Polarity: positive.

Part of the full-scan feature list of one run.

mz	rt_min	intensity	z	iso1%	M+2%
553.555	17.08	2.9e1	-	-	-
559.516	17.08	2.8e1	-	-	-
663.649	17.08	2.5e1	-	-	-
656.626	17.08	2.4e1	-	-	-
569.601	17.08	2.2e1	-	-	-
719.744	17.08	1.6e1	-	-	-
617.599	17.09	4.2e1	-	-	-
496.494	17.09	3.1e1	-	-	-
649.668	17.09	2.7e1	-	-	-
600.560	17.09	2.7e1	-	-	-
583.612	17.09	2.1e1	-	-	-
149.033	17.09	1.8e1	-	-	-
504.463	17.09	1.2e1	-	-	-
554.575	17.10	4.4e1	-	-	-
562.547	17.10	3.9e1	-	-	-
536.527	17.10	3.8e1	-	-	-
158.972	17.10	2.0e1	-	-	-
545.476	17.10	1.6e1	-	-	-
603.562	17.11	4.4e1	-	-	-
273.175	17.11	3.6e1	-	-	-
510.517	17.11	3.5e1	-	-	-
561.521	17.11	3.3e1	-	-	-
537.523	17.11	3.1e1	-	-	-
716.704	17.11	2.9e1	-	-	-
693.681	17.11	2.5e1	-	-	-
217.115	17.11	2.0e1	-	-	-
468.452	17.11	1.0e1	-	-	-
588.554	17.12	4.2e1	-	-	-
695.504	17.12	3.5e1	-	-	-
633.622	17.12	3.4e1	-	-	-
577.558	17.12	3.4e1	-	-	-
512.527	17.12	2.8e1	-	-	-
443.342	17.12	2.5e1	-	-	-
748.557	17.12	2.4e1	-	-	-
659.653	17.12	2.3e1	-	-	-
215.135	17.12	2.0e1	-	-	-
226.957	17.12	2.0e1	-	-	-
170.106	17.12	1.1e1	-	-	-
631.598	17.12	4.2e1	-	-	-
605.595	17.12	4.1e1	-	-	-
589.553	17.12	3.1e1	-	-	-
487.381	17.12	2.9e1	-	-	-
702.714	17.12	2.8e1	-	-	-
684.220	17.12	2.3e1	-	-	-
584.618	17.12	2.3e1	-	-	-
265.969	17.12	2.0e1	-	-	-
491.438	17.12	1.3e1	-	-	-
508.501	17.13	2.7e1	-	-	-
560.529	17.14	3.8e1	-	-	-
603.577	17.14	3.7e1	-	-	-
591.577	17.14	3.7e1	-	-	-
700.672	17.14	2.8e1	-	-	-
556.573	17.14	2.2e1	-	-	-
653.673	17.14	1.9e1	-	-	-
747.744	17.14	1.0e1	-	-	-
147.936	17.14	9.1e0	-	-	-
680.679	17.15	3.6e1	-	-	-
326.882	17.15	1.2e1	-	-	-
756.638	17.15	6.2e0	-	-	-
146.988	17.16	4.2e1	-	-	-
536.534	17.16	3.7e1	-	-	-
600.546	17.16	3.5e1	-	-	-
441.308	17.16	2.9e1	-	-	-
532.491	17.16	2.4e1	-	-	-
523.510	17.16	1.8e1	-	-	-
490.444	17.16	1.3e1	-	-	-
575.527	17.17	3.4e1	-	-	-
535.504	17.17	2.2e1	-	-	-
526.445	17.17	2.2e1	-	-	-
484.494	17.17	2.1e1	-	-	-
756.740	17.17	1.1e1	-	-	-
464.433	17.17	9.4e0	-	-	-
362.943	17.17	8.1e0	-	-	-
540.567	17.17	3.8e1	-	-	-
642.591	17.17	3.0e1	-	-	-
743.720	17.17	1.2e1	-	-	-
688.671	17.18	3.8e1	-	-	-
587.523	17.18	2.5e1	-	-	-
170.100	17.18	1.3e1	-	-	-
495.462	17.18	1.2e1	-	-	-
758.765	17.18	1.1e1	-	-	-
105.957	17.18	1.0e1	-	-	-
574.533	17.19	3.6e1	-	-	-
549.531	17.19	3.1e1	-	-	-
265.973	17.19	3.0e1	-	-	-
508.492	17.19	2.9e1	-	-	-
512.522	17.19	2.8e1	-	-	-
655.603	17.19	2.4e1	-	-	-
521.498	17.19	2.2e1	-	-	-
583.626	17.19	2.2e1	-	-	-
726.670	17.19	1.9e1	-	-	-
506.487	17.19	1.8e1	-	-	-
659.628	17.20	3.6e1	-	-	-
671.634	17.20	2.1e1	-	-	-
740.689	17.20	1.7e1	-	-	-
136.026	17.20	1.1e1	-	-	-
331.212	17.20	1.1e1	-	-	-
536.527	17.21	4.4e1	-	-	-
581.593	17.21	4.3e1	-	-	-
633.622	17.21	3.4e1	-	-	-
663.660	17.21	3.0e1	-	-	-
675.674	17.21	2.8e1	-	-	-
645.608	17.21	2.5e1	-	-	-
229.151	17.21	1.9e1	-	-	-
617.593	17.22	3.9e1	-	-	-
628.595	17.22	3.1e1	-	-	-
643.608	17.22	2.9e1	-	-	-
217.115	17.22	1.8e1	-	-	-
545.502	17.22	1.7e1	-	-	-
526.544	17.23	4.2e1	-	-	-
443.344	17.23	4.1e1	-	-	-
629.582	17.23	3.7e1	-	-	-
524.526	17.23	3.1e1	-	-	-
575.549	17.23	2.7e1	-	-	-
647.637	17.23	3.7e1	-	-	-
666.696	17.23	3.5e1	-	-	-
487.370	17.23	3.3e1	-	-	-
631.594	17.23	3.2e1	-	-	-
718.714	17.23	2.8e1	-	-	-
670.615	17.23	2.4e1	-	-	-
498.515	17.23	2.2e1	-	-	-
569.599	17.23	2.1e1	-	-	-
496.498	17.23	1.9e1	-	-	-
215.132	17.23	1.8e1	-	-	-
512.529	17.24	3.2e1	-	-	-
539.546	17.24	3.2e1	-	-	-
572.527	17.24	2.9e1	-	-	-
533.484	17.24	1.7e1	-	-	-
678.684	17.25	4.2e1	-	-	-
692.692	17.25	4.1e1	-	-	-
573.523	17.25	2.6e1	-	-	-
494.475	17.25	2.3e1	-	-	-
507.477	17.25	1.6e1	-	-	-
525.531	17.25	1.5e1	-	-	-
406.334	17.25	1.5e1	-	-	-
529.444	17.25	1.4e1	-	-	-
549.524	17.26	3.5e1	-	-	-
583.593	17.26	2.6e1	-	-	-
715.680	17.26	1.7e1	-	-	-
565.557	17.27	4.3e1	-	-	-
586.534	17.27	2.9e1	-	-	-
575.421	17.27	2.5e1	-	-	-
569.590	17.27	2.4e1	-	-	-
523.526	17.27	2.1e1	-	-	-
655.594	17.27	1.9e1	-	-	-
519.493	17.27	1.3e1	-	-	-
561.522	17.28	3.1e1	-	-	-
696.666	17.28	2.4e1	-	-	-
217.108	17.28	2.2e1	-	-	-
438.401	17.28	1.6e1	-	-	-
468.474	17.28	1.2e1	-	-	-
461.384	17.28	6.2e0	-	-	-
603.571	17.28	3.7e1	-	-	-
698.670	17.28	2.7e1	-	-	-
750.527	17.28	2.5e1	-	-	-
724.682	17.28	2.2e1	-	-	-
510.508	17.29	3.6e1	-	-	-
547.505	17.29	3.5e1	-	-	-
626.586	17.29	3.5e1	-	-	-
182.201	17.29	3.4e1	-	-	-
588.552	17.30	4.3e1	-	-	-
638.664	17.30	4.0e1	-	-	-
663.664	17.30	3.5e1	-	-	-
339.355	17.30	3.0e1	-	-	-
704.726	17.30	2.8e1	-	-	-
710.674	17.30	2.4e1	-	-	-
102.091	17.30	2.2e1	-	-	-
520.505	17.30	2.1e1	-	-	-
391.301	17.30	2.1e1	-	-	-
728.710	17.30	1.9e1	-	-	-
685.654	17.30	1.7e1	-	-	-
497.512	17.30	1.4e1	-	-	-
481.461	17.30	1.1e1	-	-	-
764.555	17.30	1.0e1	-	-	-
562.547	17.31	4.2e1	-	-	-
524.523	17.31	4.1e1	-	-	-
677.667	17.31	3.1e1	-	-	-
399.326	17.31	3.0e1	-	-	-
531.392	17.31	2.0e1	-	-	-
719.728	17.31	1.9e1	-	-	-
229.146	17.31	1.6e1	-	-	-
136.024	17.31	1.4e1	-	-	-
171.160	17.31	1.3e1	-	-	-
607.607	17.32	4.4e1	-	-	-
589.561	17.32	3.3e1	-	-	-
670.640	17.32	3.0e1	-	-	-
656.620	17.32	2.7e1	-	-	-
512.519	17.32	2.5e1	-	-	-
452.414	17.32	1.4e1	-	-	-
563.542	17.33	3.2e1	-	-	-
585.522	17.34	3.0e1	-	-	-
487.366	17.34	2.6e1	-	-	-
751.550	17.34	1.3e1	-	-	-
555.475	17.34	1.2e1	-	-	-
182.197	17.34	4.4e1	-	-	-
522.517	17.34	3.5e1	-	-	-
637.636	17.34	2.8e1	-	-	-
567.576	17.35	3.7e1	-	-	-
704.689	17.35	3.3e1	-	-	-
696.669	17.35	2.3e1	-	-	-
727.693	17.35	1.4e1	-	-	-
663.454	17.35	1.1e1	-	-	-
616.579	17.36	4.1e1	-	-	-
628.578	17.36	3.3e1	-	-	-
546.514	17.36	3.2e1	-	-	-
170.106	17.36	1.2e1	-	-	-
548.530	17.37	4.3e1	-	-	-
617.590	17.37	4.2e1	-	-	-
534.517	17.38	3.4e1	-	-	-
706.711	17.38	3.2e1	-	-	-
599.537	17.38	2.6e1	-	-	-
506.469	17.38	2.3e1	-	-	-
572.521	17.38	2.2e1	-	-	-
732.725	17.39	2.5e1	-	-	-
516.467	17.39	1.1e1	-	-	-
680.719	17.39	3.6e1	-	-	-
682.657	17.39	2.4e1	-	-	-
716.709	17.39	2.4e1	-	-	-
355.290	17.39	2.0e1	-	-	-
635.644	17.40	4.4e1	-	-	-
654.627	17.40	4.3e1	-	-	-
659.631	17.40	3.6e1	-	-	-
628.590	17.40	3.5e1	-	-	-
645.623	17.40	2.9e1	-	-	-
570.626	17.40	1.8e1	-	-	-
729.674	17.40	1.7e1	-	-	-
591.580	17.41	4.3e1	-	-	-
579.565	17.41	4.3e1	-	-	-
523.518	17.41	2.8e1	-	-	-
653.593	17.41	2.0e1	-	-	-
692.705	17.42	3.9e1	-	-	-
577.558	17.42	3.9e1	-	-	-
574.535	17.42	3.4e1	-	-	-
684.637	17.42	2.9e1	-	-	-
359.245	17.42	1.2e1	-	-	-
501.416	17.42	1.2e1	-	-	-
562.546	17.43	4.3e1	-	-	-
614.564	17.43	3.6e1	-	-	-
686.665	17.43	3.3e1	-	-	-
265.972	17.43	2.8e1	-	-	-
124.092	17.43	1.1e1	-	-	-
526.538	17.44	4.2e1	-	-	-
510.515	17.44	4.1e1	-	-	-
609.623	17.44	3.7e1	-	-	-
689.669	17.44	3.0e1	-	-	-
705.704	17.44	2.3e1	-	-	-
494.493	17.44	1.7e1	-	-	-
487.382	17.44	1.7e1	-	-	-
506.482	17.44	1.5e1	-	-	-
593.584	17.45	4.2e1	-	-	-
551.536	17.45	3.8e1	-	-	-
603.570	17.45	3.6e1	-	-	-
493.462	17.45	1.4e1	-	-	-
760.740	17.45	1.0e1	-	-	-
615.566	17.45	3.4e1	-	-	-
534.510	17.45	2.7e1	-	-	-
700.695	17.45	2.4e1	-	-	-
663.661	17.45	2.3e1	-	-	-
711.676	17.45	2.1e1	-	-	-
170.102	17.45	1.6e1	-	-	-
585.534	17.46	2.4e1	-	-	-
507.499	17.46	2.3e1	-	-	-
553.560	17.47	3.5e1	-	-	-
623.631	17.47	2.9e1	-	-	-
643.597	17.47	2.9e1	-	-	-
738.683	17.47	1.4e1	-	-	-
696.682	17.48	3.3e1	-	-	-
651.662	17.48	3.1e1	-	-	-
667.683	17.48	2.7e1	-	-	-
511.523	17.48	2.0e1	-	-	-
519.467	17.48	1.7e1	-	-	-
491.452	17.48	1.1e1	-	-	-
927.263	17.48	1.0e1	-	-	-
591.572	17.49	3.6e1	-	-	-
158.971	17.49	2.9e1	-	-	-
587.545	17.49	2.7e1	-	-	-
665.690	17.49	2.4e1	-	-	-
525.527	17.49	2.2e1	-	-	-
443.338	17.49	2.1e1	-	-	-
724.713	17.49	2.0e1	-	-	-
742.741	17.49	1.7e1	-	-	-
541.554	17.49	1.7e1	-	-	-
489.428	17.49	1.3e1	-	-	-
616.581	17.50	4.0e1	-	-	-
136.026	17.50	9.1e0	-	-	-
677.684	17.50	3.5e1	-	-	-
698.665	17.50	2.9e1	-	-	-
710.681	17.50	1.8e1	-	-	-
112.117	17.50	1.1e1	-	-	-
563.541	17.51	3.8e1	-	-	-
577.564	17.51	3.7e1	-	-	-
548.526	17.51	3.6e1	-	-	-
615.557	17.51	3.1e1	-	-	-
521.485	17.51	2.1e1	-	-	-
621.613	17.52	4.3e1	-	-	-
537.530	17.52	3.2e1	-	-	-
520.495	17.52	2.9e1	-	-	-
549.528	17.52	2.6e1	-	-	-
102.096	17.52	2.1e1	-	-	-
720.715	17.52	1.9e1	-	-	-
533.501	17.52	1.8e1	-	-	-
726.693	17.52	1.6e1	-	-	-
105.963	17.52	1.3e1	-	-	-
419.327	17.52	1.2e1	-	-	-
124.093	17.52	1.0e1	-	-	-
365.904	17.52	1.0e1	-	-	-
481.459	17.52	9.1e0	-	-	-
526.552	17.53	3.2e1	-	-	-
651.682	17.53	2.0e1	-	-	-
748.755	17.53	1.4e1	-	-	-
574.536	17.54	3.5e1	-	-	-
586.543	17.54	2.6e1	-	-	-
719.706	17.54	1.1e1	-	-	-
658.637	17.55	4.0e1	-	-	-
674.652	17.55	3.7e1	-	-	-
649.656	17.55	3.0e1	-	-	-
535.501	17.55	2.9e1	-	-	-
575.542	17.55	2.8e1	-	-	-
670.640	17.55	2.4e1	-	-	-
793.742	17.55	5.1e0	-	-	-
538.548	17.56	4.1e1	-	-	-
601.549	17.56	4.1e1	-	-	-
524.529	17.56	4.0e1	-	-	-
536.529	17.56	3.6e1	-	-	-
672.655	17.56	3.3e1	-	-	-
542.576	17.56	2.3e1	-	-	-
562.537	17.56	4.1e1	-	-	-
581.603	17.56	2.7e1	-	-	-
561.529	17.56	2.3e1	-	-	-
478.444	17.56	1.3e1	-	-	-
136.031	17.56	1.1e1	-	-	-
768.709	17.56	7.1e0	-	-	-
494.480	17.57	2.3e1	-	-	-
514.536	17.57	1.6e1	-	-	-
688.667	17.58	4.1e1	-	-	-
706.706	17.58	3.2e1	-	-	-
647.640	17.58	2.9e1	-	-	-
523.503	17.58	1.8e1	-	-	-
579.563	17.59	4.3e1	-	-	-
704.697	17.59	3.2e1	-	-	-
561.517	17.59	2.5e1	-	-	-
546.521	17.59	2.4e1	-	-	-
559.510	17.59	2.1e1	-	-	-
229.150	17.59	1.9e1	-	-	-
598.518	17.59	1.4e1	-	-	-
524.518	17.60	3.1e1	-	-	-
229.155	17.60	1.7e1	-	-	-
747.732	17.60	1.1e1	-	-	-
567.568	17.61	3.4e1	-	-	-
635.625	17.61	3.2e1	-	-	-
145.991	17.61	2.7e1	-	-	-
609.627	17.61	3.7e1	-	-	-
617.583	17.61	3.0e1	-	-	-
539.542	17.61	2.6e1	-	-	-
699.641	17.61	1.6e1	-	-	-
746.746	17.61	1.5e1	-	-	-
633.612	17.62	3.7e1	-	-	-
326.886	17.62	2.2e1	-	-	-
498.508	17.62	1.7e1	-	-	-
581.579	17.63	3.3e1	-	-	-
537.921	17.63	3.1e1	-	-	-
547.517	17.63	2.3e1	-	-	-
401.944	17.64	3.6e1	-	-	-
631.604	17.64	3.1e1	-	-	-
537.934	17.64	2.8e1	-	-	-
732.708	17.64	2.5e1	-	-	-
531.450	17.64	2.3e1	-	-	-
406.336	17.64	1.3e1	-	-	-
700.662	17.65	3.4e1	-	-	-
526.541	17.65	3.1e1	-	-	-
605.906	17.65	2.8e1	-	-	-
906.839	17.65	2.5e1	-	-	-
673.916	17.65	2.2e1	-	-	-
752.731	17.65	1.8e1	-	-	-
1210.726	17.65	1.1e1	-	-	-
702.686	17.66	4.0e1	-	-	-
644.619	17.66	3.9e1	-	-	-
273.178	17.66	3.5e1	-	-	-
659.628	17.66	2.9e1	-	-	-
685.635	17.66	2.0e1	-	-	-
544.484	17.66	1.9e1	-	-	-
745.714	17.66	1.6e1	-	-	-
736.680	17.66	1.3e1	-	-	-
504.473	17.66	1.1e1	-	-	-
802.804	17.67	4.4e1	-	-	-
770.849	17.67	3.9e1	-	-	-
838.851	17.67	3.6e1	-	-	-
536.529	17.67	4.3e1	-	-	-
766.742	17.67	2.5e1	-	-	-
535.500	17.67	2.5e1	-	-	-
489.420	17.67	9.7e0	-	-	-
678.690	17.68	4.2e1	-	-	-
672.642	17.68	3.4e1	-	-	-
665.665	17.68	3.1e1	-	-	-
571.611	17.68	1.3e1	-	-	-
593.583	17.69	4.2e1	-	-	-
658.643	17.69	3.8e1	-	-	-
686.663	17.69	3.8e1	1	63	-
602.577	17.70	4.1e1	-	-	-
630.611	17.70	3.6e1	-	-	-
